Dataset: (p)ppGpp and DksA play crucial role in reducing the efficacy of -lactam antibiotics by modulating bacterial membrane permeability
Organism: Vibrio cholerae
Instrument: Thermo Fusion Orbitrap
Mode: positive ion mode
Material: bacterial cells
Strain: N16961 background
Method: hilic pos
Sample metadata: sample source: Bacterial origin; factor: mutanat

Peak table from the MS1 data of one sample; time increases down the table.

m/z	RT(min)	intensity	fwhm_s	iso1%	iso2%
283.2245	1.64	6.4e3	16	-	-
337.3143	1.64	6.2e3	30	-	-
540.5172	1.64	6.0e3	12	-	-
302.7456	1.64	5.6e3	12	-	-
564.4804	1.64	5.2e3	12	-	-
293.1748	1.64	5.0e3	30	-	-
96.9219	1.67	1.8e4	23	-	-
525.6880	1.67	1.7e4	11	-	-
866.5249	1.67	1.1e4	16	-	-
880.5015	1.67	1.1e4	11	-	-
787.5261	1.67	1.0e4	7	-	-
906.3870	1.67	1.0e4	14	-	-
299.2077	1.67	8.9e3	9	-	-
868.5224	1.67	8.4e3	14	-	-
903.4286	1.67	8.1e3	16	-	-
864.5282	1.67	7.8e3	18	-	-
885.4571	1.67	7.7e3	14	-	-
901.4318	1.67	7.1e3	12	-	-
908.3843	1.67	6.9e3	11	-	-
883.4605	1.67	6.3e3	12	-	-
402.3943	1.67	6.1e3	7	-	-
922.3608	1.67	6.0e3	9	-	-
276.2533	1.67	5.6e3	14	-	-
289.2374	1.67	4.7e3	14	-	-
819.7109	1.70	3.5e4	7	-	-
817.7137	1.70	3.5e4	9	-	-
374.3629	1.70	3.2e4	9	-	-
815.7165	1.70	2.5e4	7	-	-
838.6432	1.70	2.4e4	9	-	-
780.8104	1.70	2.3e4	5	-	-
803.7371	1.70	2.1e4	7	-	-
822.6695	1.70	2.0e4	7	-	-
840.6407	1.70	2.0e4	11	-	-
821.7085	1.70	1.9e4	9	-	-
801.7400	1.70	1.9e4	7	-	-
842.6375	1.70	1.7e4	9	-	-
836.6463	1.70	1.6e4	9	-	-
843.5985	1.70	1.5e4	14	-	-
859.5724	1.70	1.5e4	14	-	-
861.5703	1.70	1.4e4	11	-	-
